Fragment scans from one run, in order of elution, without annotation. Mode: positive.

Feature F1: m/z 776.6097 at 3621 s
{[184.0514, 10000] [392.3271, 8955] [385.3332, 3467] [652.7242, 2410] [591.6580, 2249] [758.7214, 1890] [733.6025, 701] [185.0826, 567] [392.9672, 566] [758.0950, 422]}

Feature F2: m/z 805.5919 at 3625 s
{[420.4054, 10000] [421.3648, 9121] [787.7092, 3369] [386.3428, 3022] [385.3199, 2747] [184.0476, 561] [625.7144, 466] [624.7028, 302] [392.3664, 291] [422.2510, 281]}

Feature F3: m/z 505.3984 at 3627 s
{[487.5563, 10000] [469.4489, 1180] [488.5856, 809] [151.1445, 792] [193.1838, 659] [449.4980, 604] [281.1553, 589] [123.0853, 502] [445.4803, 493] [111.0937, 486]}

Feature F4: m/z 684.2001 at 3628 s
{[359.0277, 10000] [355.0694, 6045] [341.0170, 5522] [429.0880, 3901] [221.0840, 3501] [225.0425, 3047] [149.0446, 3013] [239.0945, 2172] [285.0090, 2137] [299.0610, 1771]}

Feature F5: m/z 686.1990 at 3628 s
{[359.0274, 10000] [361.0247, 9912] [357.0663, 5972] [149.0444, 5605] [355.0688, 5576] [343.0145, 5425] [360.0277, 5366] [221.0836, 5225] [341.0164, 4641] [431.0854, 4570]}

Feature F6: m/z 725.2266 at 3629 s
{[364.2973, 10000] [361.3139, 2820] [707.7314, 2559] [706.6829, 2223] [365.2753, 1870] [665.5774, 1251] [627.7618, 1235] [666.6383, 1211] [681.5958, 989] [669.7151, 958]}

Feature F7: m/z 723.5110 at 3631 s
{[664.5903, 10000] [663.5669, 3569] [705.8451, 3274] [184.0521, 3254] [667.6443, 3142] [706.6467, 2712] [705.0104, 2198] [599.6366, 1722] [185.0452, 828] [608.5764, 657]}

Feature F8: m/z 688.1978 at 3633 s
{[361.0249, 10000] [357.0665, 5840] [343.0143, 4624] [362.0257, 4570] [363.0225, 4011] [360.0279, 3860] [149.0445, 3762] [359.0309, 3491] [221.0838, 3181] [431.0851, 3091]}

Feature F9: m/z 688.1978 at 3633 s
{[431.1480, 10000] [433.1235, 7891] [432.1410, 6499] [430.1857, 2932] [357.1069, 1968] [429.1402, 1652] [343.0473, 1619] [359.1180, 1036] [358.1311, 879] [344.0282, 840]}

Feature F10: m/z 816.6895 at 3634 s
{[184.0728, 10000] [185.0765, 2529] [186.0772, 1500] [124.9995, 315] [187.0807, 122]}

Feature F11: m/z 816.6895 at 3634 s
{[184.0608, 10000] [185.0413, 3289] [798.8595, 3022] [186.0930, 1886] [757.6823, 344] [631.6990, 231] [798.1508, 202] [773.5729, 181] [187.1158, 157] [799.7920, 153]}

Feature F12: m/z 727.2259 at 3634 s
{[683.6285, 10000] [709.6967, 8970] [708.7609, 6807] [595.8036, 5249] [596.7244, 4993] [364.3867, 4800] [669.8062, 3384] [365.2877, 2915] [684.6910, 2856] [667.6925, 2844]}

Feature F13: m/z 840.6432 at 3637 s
{[184.0835, 10000] [655.7007, 3452] [781.6234, 1119] [780.7074, 278] [822.8954, 220] [471.5623, 194] [185.1241, 187] [793.7073, 155] [782.7815, 129] [822.0099, 111]}

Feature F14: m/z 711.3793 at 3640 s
{[337.3685, 10000] [694.2222, 7036] [340.0409, 2756] [692.8528, 2454] [319.3651, 2446] [586.7411, 1968] [665.6208, 1720] [587.6709, 1572] [565.7402, 1110] [655.6794, 1011]}

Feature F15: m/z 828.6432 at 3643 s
{[184.0176, 10000] [769.6504, 2395] [785.6752, 1040] [768.6771, 561] [643.6396, 482] [810.8452, 468] [184.8765, 307] [687.7960, 300] [741.6394, 261] [564.4553, 204]}

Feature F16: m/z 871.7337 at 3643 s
{[812.7775, 10000] [686.7799, 9468] [853.8883, 2715] [811.8854, 1705] [685.8328, 1454] [813.5247, 1433] [688.6351, 989] [854.8959, 862] [309.3270, 627] [809.9331, 488]}

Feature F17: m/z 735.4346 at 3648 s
{[184.0915, 10000] [379.4108, 6475] [718.3162, 2954] [361.4155, 2656] [322.0488, 1765] [593.6842, 1588] [185.0539, 892] [716.7605, 629] [594.7632, 550] [394.3607, 445]}

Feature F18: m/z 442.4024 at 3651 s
{[371.4561, 10000] [427.4703, 8598] [357.2421, 7188] [425.4577, 5970]}

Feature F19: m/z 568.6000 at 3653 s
{[268.3374, 10000] [550.7104, 6354] [549.7251, 2008] [269.2754, 1234] [551.5949, 832] [283.3373, 574] [532.7709, 536] [537.7295, 346] [356.4341, 326] [522.7765, 324]}

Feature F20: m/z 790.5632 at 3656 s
{[184.0730, 10000] [185.0766, 2367] [186.0774, 1004] [124.9996, 321]}

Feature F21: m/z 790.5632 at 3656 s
{[184.0583, 10000] [605.6641, 2925] [185.0229, 2312] [186.0488, 708] [772.8575, 604] [771.7491, 576] [747.6599, 189] [649.6805, 114]}

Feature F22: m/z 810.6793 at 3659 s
{[184.0728, 10000] [627.5881, 3811] [751.5820, 1681] [146.9814, 1636] [626.5826, 549] [605.5475, 412] [124.9996, 192] [750.5671, 151] [810.6774, 124] [587.5936, 117]}

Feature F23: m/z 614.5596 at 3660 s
{[264.2677, 10000] [250.2520, 8662] [262.2521, 8385] [248.2363, 3758] [265.2712, 3501] [595.6192, 1821] [280.2621, 1755] [268.2631, 1338] [596.5678, 1105] [469.5211, 996]}

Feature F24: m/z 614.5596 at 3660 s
{[596.7101, 10000] [595.8077, 4795] [597.6456, 3335] [579.6743, 3262] [264.3054, 2822] [262.2616, 1564] [250.2930, 1472] [314.2982, 1415] [340.3294, 1373] [265.2770, 1283]}

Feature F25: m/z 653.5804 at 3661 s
{[635.6940, 10000] [597.5234, 6077] [311.2442, 1933] [595.6254, 1321] [341.2994, 1179] [636.6731, 1038] [634.6796, 1018] [313.2851, 783] [385.3512, 719] [387.3723, 703]}

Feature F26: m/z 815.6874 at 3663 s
{[184.0444, 10000] [797.8271, 2698] [185.0619, 2439] [186.0853, 771] [630.7148, 141] [796.9083, 130]}

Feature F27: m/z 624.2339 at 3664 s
{[221.0841, 10000] [225.0426, 9341] [239.0946, 6260] [149.0447, 5376] [299.0612, 4270] [295.1028, 3748] [281.0506, 2446] [167.0552, 1530] [369.1217, 1052] [355.0696, 963]}

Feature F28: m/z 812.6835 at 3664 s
{[753.7721, 10000] [627.7135, 9590] [184.1309, 8438] [671.8077, 7280] [794.9183, 5747] [752.9932, 4270] [632.9373, 2603] [628.8870, 1973] [725.7040, 1685] [184.9421, 1203]}

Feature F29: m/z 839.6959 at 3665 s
{[184.0372, 10000] [821.7725, 3496] [654.6487, 1549] [780.6844, 610] [792.6605, 434] [781.6506, 356] [699.7478, 316] [779.7581, 310] [726.8430, 260] [185.0120, 207]}

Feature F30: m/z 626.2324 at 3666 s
{[221.0838, 10000] [225.0423, 8027] [239.0943, 6074] [149.0445, 5986] [223.0803, 3665] [227.0385, 3479] [295.1024, 3142] [222.0840, 3000] [299.0607, 2881] [301.0580, 2568]}

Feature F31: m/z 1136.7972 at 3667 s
{[1119.0317, 10000] [1119.8357, 3813] [1066.3976, 2230] [750.7211, 1649] [1025.0605, 1449] [1109.3739, 1371] [1063.0082, 1362] [784.8502, 1317] [911.1259, 1213] [309.2643, 1205]}

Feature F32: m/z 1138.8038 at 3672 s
{[1121.0732, 10000] [514.4281, 5213] [1108.8652, 4537] [1081.1550, 4399] [769.7896, 3202] [383.3401, 2684] [1050.1440, 2669] [602.6896, 2636] [635.8214, 2586] [1041.2041, 2389]}

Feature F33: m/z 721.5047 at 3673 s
{[184.0393, 10000] [703.7977, 1073] [702.7859, 991] [580.7092, 895] [184.9751, 892] [365.4010, 869] [579.6724, 737] [704.7925, 545] [663.7828, 395] [686.8473, 330]}

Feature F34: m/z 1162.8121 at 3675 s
{[1145.1125, 10000] [1000.8281, 6193] [1092.6300, 5625] [634.9293, 2812] [791.8010, 2522] [764.6595, 2148] [1002.0365, 2114] [794.6699, 1992] [538.3672, 1948] [546.4128, 1847]}

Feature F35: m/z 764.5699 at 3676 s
{[184.0729, 10000] [185.0767, 2449] [186.0774, 1085] [255.2303, 161] [256.2348, 120] [124.9995, 107] [322.3478, 101]}

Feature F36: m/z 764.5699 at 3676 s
{[184.1140, 10000] [623.6040, 3108] [185.0940, 2825] [579.6924, 2786] [746.7904, 1302] [378.3559, 1272] [255.2434, 1015] [579.0664, 894] [256.2791, 787] [186.1037, 781]}

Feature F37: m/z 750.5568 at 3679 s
{[184.0729, 10000] [185.0766, 2505] [186.0773, 1011] [626.5845, 471] [124.9997, 274] [146.9819, 105]}

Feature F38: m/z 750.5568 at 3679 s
{[184.0664, 10000] [626.7148, 3735] [185.0460, 2515] [364.3106, 994] [732.7778, 956] [390.3606, 947] [186.1104, 924] [387.4546, 481] [609.6783, 377] [677.7072, 192]}

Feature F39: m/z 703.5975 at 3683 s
{[184.0253, 10000] [685.7252, 6450] [364.2879, 5151] [365.2658, 4055] [647.5638, 1863] [684.8159, 1472] [339.3706, 1375] [340.2998, 1273] [686.6884, 985] [391.3374, 667]}

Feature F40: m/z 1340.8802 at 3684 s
{[1324.2274, 10000] [1180.0050, 8525] [748.7404, 5127] [1284.2152, 2081] [1057.6656, 2004] [1282.2866, 2004] [1179.2140, 1718] [1116.0829, 1428] [1294.7548, 1398] [815.2634, 1277]}

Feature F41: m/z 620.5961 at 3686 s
{[602.6649, 10000] [352.3949, 991] [603.7240, 781] [321.3858, 475] [584.6197, 450] [351.4323, 308] [265.3324, 244] [354.4009, 204] [564.2740, 202] [574.8407, 202]}

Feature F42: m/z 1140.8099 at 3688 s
{[1123.1459, 10000] [1124.1614, 5780] [1109.0115, 5435] [1080.9996, 3975] [1105.1221, 3665] [978.8630, 3353] [980.3573, 2751] [530.4889, 2610] [1082.0873, 2407] [649.9412, 2062]}

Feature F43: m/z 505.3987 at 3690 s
{[447.5393, 10000] [488.5115, 8276] [469.6719, 7920] [486.7122, 7227] [151.1585, 6821] [379.4515, 5664] [496.9601, 4778] [123.1321, 4673] [193.2369, 4160] [253.3011, 4121]}

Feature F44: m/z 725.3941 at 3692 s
{[351.3902, 10000] [708.2953, 5059] [333.4122, 2957] [340.0605, 2544] [706.8750, 586] [364.3321, 566] [594.7491, 565] [669.6249, 285] [365.4367, 252] [352.2329, 218]}

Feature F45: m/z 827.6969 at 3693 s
{[184.0422, 10000] [809.8436, 3093] [768.6556, 2297] [767.7289, 374] [686.7380, 316] [185.0710, 205] [810.9290, 166] [808.9116, 161] [644.8013, 100]}

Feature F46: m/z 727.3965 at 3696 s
{[351.4037, 10000] [710.4346, 5542] [353.3739, 5347] [709.6295, 4817] [340.0443, 2261] [342.0570, 2172] [333.3686, 2131] [334.3753, 2036] [708.9344, 1874] [335.3653, 1425]}

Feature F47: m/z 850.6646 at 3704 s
{[184.0217, 10000] [709.7258, 5752] [791.7059, 2010] [790.7266, 1479] [185.0243, 407] [667.7561, 335] [708.9509, 267] [832.8608, 213] [792.4965, 164] [538.5845, 161]}

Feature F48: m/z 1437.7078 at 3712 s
{[1297.2306, 10000] [1378.2598, 7925] [1379.4940, 5820] [1391.4384, 5625] [545.2627, 3452] [1405.9891, 3408] [1140.7485, 3340] [1314.3899, 3325] [805.7083, 3157] [815.8251, 3127]}

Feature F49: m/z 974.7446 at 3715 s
{[264.2680, 10000] [184.0728, 8193] [266.9891, 3879] [282.2789, 1455] [632.6296, 1100] [224.9771, 773] [603.5350, 737] [265.9891, 631] [385.2522, 609] [467.8390, 573]}

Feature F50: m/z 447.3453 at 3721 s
{[289.1133, 10000] [141.0758, 7173] [307.2005, 3140] [85.0973, 1930] [99.0830, 1754] [148.9859, 691] [431.0688, 634] [429.4500, 557] [287.8026, 289] [167.0860, 226]}

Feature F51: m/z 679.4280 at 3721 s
{[511.2417, 10000] [184.0728, 2590] [567.3535, 1534] [455.1815, 914] [661.6709, 884] [619.6465, 817] [109.1004, 604] [547.8914, 557] [306.3585, 488] [621.4732, 475]}

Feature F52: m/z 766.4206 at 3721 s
{[264.2679, 10000] [184.0728, 5400] [252.2681, 1112] [282.2784, 1097] [236.2366, 852] [625.5131, 687] [641.6006, 597] [588.6058, 535] [186.0777, 369] [294.3155, 308]}

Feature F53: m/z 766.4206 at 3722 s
{[586.6782, 10000] [625.6000, 9106] [264.2811, 5757] [604.7687, 2937] [641.7020, 2058] [723.6201, 1685] [588.7323, 1572] [748.9741, 1572] [184.0853, 1302] [749.7505, 1229]}

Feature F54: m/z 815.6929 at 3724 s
{[184.1022, 10000] [797.8663, 1637] [185.0920, 1020] [186.1327, 398] [630.7094, 322]}

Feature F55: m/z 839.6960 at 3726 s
{[780.7028, 10000] [184.0499, 8882] [821.7886, 3142] [779.7292, 3115] [654.6737, 1255] [656.6819, 840] [792.6488, 468] [468.6764, 403] [698.7974, 361] [762.6415, 345]}

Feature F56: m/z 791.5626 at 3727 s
{[606.6506, 10000] [184.0274, 6045] [185.0799, 1206] [605.6180, 1059] [773.7936, 652] [667.7554, 454] [186.0266, 354] [607.6406, 245] [650.6782, 194] [748.6237, 103]}

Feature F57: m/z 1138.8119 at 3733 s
{[1120.8556, 10000] [652.7662, 5767] [814.9844, 3430] [550.5332, 2620] [531.2283, 2428] [1049.9254, 2422] [526.9240, 2349] [1082.3083, 2252] [1092.0735, 2246] [442.1031, 2214]}

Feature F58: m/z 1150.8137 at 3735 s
{[542.6346, 10000] [851.8450, 9352] [671.9309, 6865] [1028.0474, 5542] [1132.9858, 5275] [937.2382, 5271] [570.4606, 5187] [527.5861, 5053] [499.4902, 5044] [808.9545, 5013]}

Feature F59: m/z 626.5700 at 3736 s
{[607.8057, 10000] [608.7353, 8576] [609.5181, 3281] [591.6881, 1761] [264.2923, 1593] [495.7156, 924] [297.2540, 899] [589.8882, 728] [296.3671, 677] [590.7151, 665]}

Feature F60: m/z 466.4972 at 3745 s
{[298.3691, 10000] [211.2554, 417] [281.2330, 360] [183.2340, 307] [127.1608, 297] [354.4349, 287] [141.1434, 267] [309.3865, 220] [299.2473, 217] [436.6969, 201]}

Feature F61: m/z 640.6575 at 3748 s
{[622.7141, 10000] [538.6562, 792] [468.5425, 679] [524.6442, 676] [604.7315, 662] [552.6634, 638] [510.6075, 613] [623.5534, 449] [440.5307, 432] [566.7094, 404]}

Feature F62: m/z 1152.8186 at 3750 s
{[1135.0823, 10000] [546.4813, 4850] [548.4586, 2661] [549.7063, 2363] [1094.1042, 2251] [526.4010, 2037] [939.8367, 1946] [1090.8676, 1914] [550.4895, 1669] [1043.8723, 1455]}

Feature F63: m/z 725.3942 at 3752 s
{[351.3778, 10000] [708.2297, 5166] [333.3594, 2776] [340.0360, 2148] [364.2946, 1523] [706.9464, 1143] [669.7006, 606] [627.6959, 439] [594.7993, 430] [361.3822, 410]}

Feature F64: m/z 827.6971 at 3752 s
{[184.0850, 10000] [686.7466, 3638] [809.8256, 2705] [768.6974, 793] [685.7836, 175] [767.7300, 153] [185.1219, 116]}

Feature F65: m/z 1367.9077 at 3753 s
{[1350.0422, 10000] [1332.2899, 6680] [1307.8021, 4788] [1351.4235, 4459] [1339.1036, 4113] [776.6201, 3764] [755.7941, 3624] [1280.2012, 3532] [1002.9036, 3490] [759.6254, 3363]}

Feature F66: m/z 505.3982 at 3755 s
{[488.5721, 10000] [151.0991, 8061] [435.5220, 5727] [123.0773, 5508] [486.6941, 4807] [137.1375, 4200] [193.2461, 3814] [309.3738, 3760] [295.3230, 2564] [445.5019, 2432]}

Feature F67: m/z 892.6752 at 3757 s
{[184.0653, 10000] [707.7252, 1660] [761.8358, 1320] [832.7317, 1283] [833.8043, 1282] [874.9293, 983] [606.5800, 401] [874.1971, 401] [810.7936, 307] [526.4198, 282]}

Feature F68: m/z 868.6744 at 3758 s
{[184.0492, 10000] [683.7136, 2737] [809.6851, 1093] [781.7384, 783] [850.9741, 778] [661.7902, 558] [808.6389, 380] [770.8094, 348] [783.7336, 324] [810.8315, 322]}

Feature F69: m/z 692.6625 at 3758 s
{[184.0729, 10000] [323.3302, 1056] [580.3640, 773] [337.3089, 708] [674.6791, 586] [95.0854, 420] [109.1010, 400] [123.1165, 377] [97.1010, 318] [185.1282, 290]}

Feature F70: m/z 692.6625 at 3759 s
{[674.7835, 10000] [675.6886, 5746] [636.5618, 2932] [657.8173, 2219] [184.0965, 1838] [634.6663, 1678] [673.7816, 1472] [577.6243, 1284] [616.5831, 881] [656.7400, 879]}

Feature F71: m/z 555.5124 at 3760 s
{[201.1232, 10000] [173.0814, 2753] [537.6236, 1684] [538.6198, 1584] [536.7424, 857] [219.1417, 795] [520.6409, 562] [145.0742, 518] [201.9724, 465] [243.1513, 440]}

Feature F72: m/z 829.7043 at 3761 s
{[184.0283, 10000] [811.8706, 3735] [184.9778, 1949] [770.7953, 1360] [688.7374, 844] [186.0333, 653] [769.9867, 470] [644.7434, 397] [742.6565, 383] [786.6359, 351]}

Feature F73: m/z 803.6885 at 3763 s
{[184.0907, 10000] [785.7977, 3037] [185.0677, 2188] [186.0331, 759] [760.6921, 325] [662.8230, 294] [786.8143, 155] [743.9812, 107]}

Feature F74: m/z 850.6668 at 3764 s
{[184.0542, 10000] [709.7191, 8296] [791.7324, 7671] [790.7494, 5698] [763.5721, 657] [667.7126, 561] [184.8210, 381] [666.7000, 324] [832.8157, 282] [792.7975, 226]}

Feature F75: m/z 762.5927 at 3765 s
{[184.0261, 10000] [283.0400, 2778] [507.1604, 2612] [505.1574, 2593] [577.5878, 2061] [281.0338, 1851] [506.1718, 1732] [431.1045, 1656] [282.0504, 1489] [433.1075, 1035]}

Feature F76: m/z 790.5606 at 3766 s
{[184.0348, 10000] [605.6411, 5527] [185.0092, 1149] [649.7373, 629] [666.6801, 473] [771.8066, 393] [772.7235, 317] [186.0085, 277] [606.3141, 219] [747.5880, 182]}

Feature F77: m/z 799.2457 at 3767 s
{[184.0980, 10000] [659.7054, 9189] [741.7524, 2595] [740.7263, 1996] [781.8289, 1958] [782.8748, 1237] [757.7747, 1072] [742.6613, 555] [756.8922, 525] [778.8789, 232]}

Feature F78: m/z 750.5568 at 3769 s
{[184.0729, 10000] [185.0766, 2325] [186.0772, 1028] [626.5829, 527] [124.9996, 226] [146.9813, 147]}

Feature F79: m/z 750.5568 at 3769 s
{[184.0837, 10000] [364.2991, 3608] [626.6905, 3447] [390.3228, 2251] [185.0731, 2225] [732.8499, 1869] [387.3620, 1544] [392.3482, 1219] [361.3290, 663] [186.0384, 559]}

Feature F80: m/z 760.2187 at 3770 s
{[184.0729, 10000] [299.0611, 3286] [149.0446, 2043] [281.0506, 1923] [359.0277, 1650] [417.0339, 1647] [301.0584, 1492] [361.0253, 1428] [221.0839, 1328] [300.0618, 1241]}

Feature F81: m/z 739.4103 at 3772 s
{[365.3632, 10000] [722.5148, 3464] [370.4293, 3118] [347.3705, 3003] [721.8766, 2974] [339.9879, 2202] [608.7809, 833] [720.6849, 645] [683.5577, 603] [379.4400, 296]}

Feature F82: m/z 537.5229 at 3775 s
{[520.0164, 10000] [281.2873, 4745] [504.1805, 2903] [282.2181, 1988] [518.6769, 1564] [297.3281, 1188] [225.2456, 972] [263.3044, 812] [155.1668, 716] [284.3523, 588]}

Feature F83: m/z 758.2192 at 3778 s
{[299.0611, 10000] [359.0278, 7236] [149.0446, 6313] [281.0505, 5859] [415.0357, 5029] [355.0693, 4370] [221.0840, 3750] [341.0170, 3721] [225.0425, 3120] [239.0944, 2175]}

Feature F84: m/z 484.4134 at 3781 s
{[232.2000, 10000] [466.5627, 3487] [467.4748, 1541] [233.2781, 835] [357.4072, 441]}

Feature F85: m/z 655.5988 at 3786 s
{[637.6859, 10000] [311.2166, 6402] [293.2016, 2432] [636.7648, 2383] [385.3134, 2293] [597.6943, 2245] [599.4620, 2237] [524.6254, 2057] [387.3618, 1537] [341.2994, 932]}

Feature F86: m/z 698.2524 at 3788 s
{[221.0840, 10000] [225.0425, 9170] [149.0446, 6733] [239.0945, 6289] [299.0611, 5386] [295.1026, 3652] [281.0505, 3333] [167.0551, 1858] [369.1211, 1580] [355.0693, 1063]}

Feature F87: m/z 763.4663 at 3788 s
{[184.0728, 10000] [185.0765, 2230] [301.0584, 1149] [186.0773, 1120] [149.0444, 1007] [640.5974, 778] [303.0543, 561] [151.0411, 503] [227.0368, 469] [283.0477, 454]}

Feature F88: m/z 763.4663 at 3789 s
{[184.0235, 10000] [408.4699, 8330] [390.4353, 3711] [746.8691, 3438] [407.4710, 3210] [640.7180, 2435] [322.0301, 2130] [185.0309, 2106] [747.6611, 2091] [389.4402, 1782]}

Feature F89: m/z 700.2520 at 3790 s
{[221.0838, 10000] [225.0424, 9609] [149.0445, 8257] [239.0943, 6357] [299.0609, 3953] [295.1023, 3430] [223.0802, 2925] [227.0388, 2756] [222.0841, 2744] [301.0582, 2561]}

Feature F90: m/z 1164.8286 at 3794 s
{[1146.9385, 10000] [1147.6090, 1927] [1047.0961, 1465] [539.5342, 1272] [556.5735, 1224] [512.5082, 1041] [593.0121, 875] [580.5728, 860] [555.6361, 847] [537.7461, 809]}

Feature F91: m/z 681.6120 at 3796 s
{[663.7340, 10000] [625.5916, 5042] [664.7313, 3271] [662.9536, 3232] [594.6970, 1840] [341.3430, 1706] [623.7058, 1568] [550.8112, 1440] [576.6672, 1334] [384.3711, 1080]}

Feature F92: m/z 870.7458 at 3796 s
{[184.0730, 10000] [185.0766, 2103] [264.2681, 1526] [186.0775, 568] [124.9997, 276] [632.6294, 209] [220.1332, 200] [282.2791, 186]}

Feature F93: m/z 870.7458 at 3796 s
{[794.7920, 10000] [812.8094, 4626] [632.7094, 1857] [650.7113, 1207] [811.9497, 706] [184.0446, 612] [795.4221, 529] [685.7421, 454] [852.9293, 391] [807.6090, 210]}

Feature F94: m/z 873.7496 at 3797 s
{[688.7211, 10000] [814.6547, 5532] [855.9128, 3206] [797.8716, 2693] [815.7614, 2554] [687.7329, 919] [797.1161, 767] [837.8269, 753] [813.6981, 726] [856.8076, 668]}

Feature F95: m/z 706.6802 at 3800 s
{[648.6455, 10000] [184.0419, 6958] [630.7504, 6958] [688.7985, 4053] [579.3888, 3284] [689.8026, 2236] [580.4701, 1991] [687.7736, 1525] [565.7208, 1022] [521.7321, 923]}

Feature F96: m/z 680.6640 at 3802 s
{[662.7411, 10000] [663.7969, 3726] [622.6840, 3152] [604.8079, 2231] [645.7403, 1449] [383.3996, 1367] [575.6650, 1274] [624.5899, 1266] [593.7524, 1262] [644.7664, 1127]}

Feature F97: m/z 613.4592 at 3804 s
{[264.2682, 10000] [445.2734, 8027] [265.2715, 4731] [501.3355, 4023] [496.5449, 3928] [389.2106, 2174] [500.3282, 2111] [557.3991, 2051] [539.3876, 812] [483.3248, 541]}

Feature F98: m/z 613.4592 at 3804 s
{[557.4681, 10000] [501.4451, 3428] [496.6620, 3210] [265.3214, 1902] [550.7581, 872] [594.7476, 869] [595.7357, 550] [445.3873, 446] [558.1937, 387] [482.6518, 370]}

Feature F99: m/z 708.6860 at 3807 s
{[184.0728, 10000] [185.0768, 2457] [186.0770, 1367] [551.3264, 1168] [607.3943, 785] [106.8941, 465] [669.1846, 399] [705.5017, 374] [282.1003, 341] [661.1773, 319]}

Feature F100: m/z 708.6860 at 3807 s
{[690.8292, 10000] [691.7891, 7833] [650.7240, 5164] [663.6681, 4402] [673.8098, 2859] [632.7715, 2646] [689.7958, 2646] [183.9855, 1864] [649.8341, 1741] [652.5842, 1016]}

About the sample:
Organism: Homo sapiens
Mass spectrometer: LTQ Orbitrap Velos
Preparation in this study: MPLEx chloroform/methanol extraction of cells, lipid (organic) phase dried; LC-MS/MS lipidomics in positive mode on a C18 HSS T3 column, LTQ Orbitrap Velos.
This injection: time: 48 h; material: primary lung fibroblasts; method: lipidomics LC-MS/MS, HSST3 column, positive mode; treatment: mock infection (control)
Project: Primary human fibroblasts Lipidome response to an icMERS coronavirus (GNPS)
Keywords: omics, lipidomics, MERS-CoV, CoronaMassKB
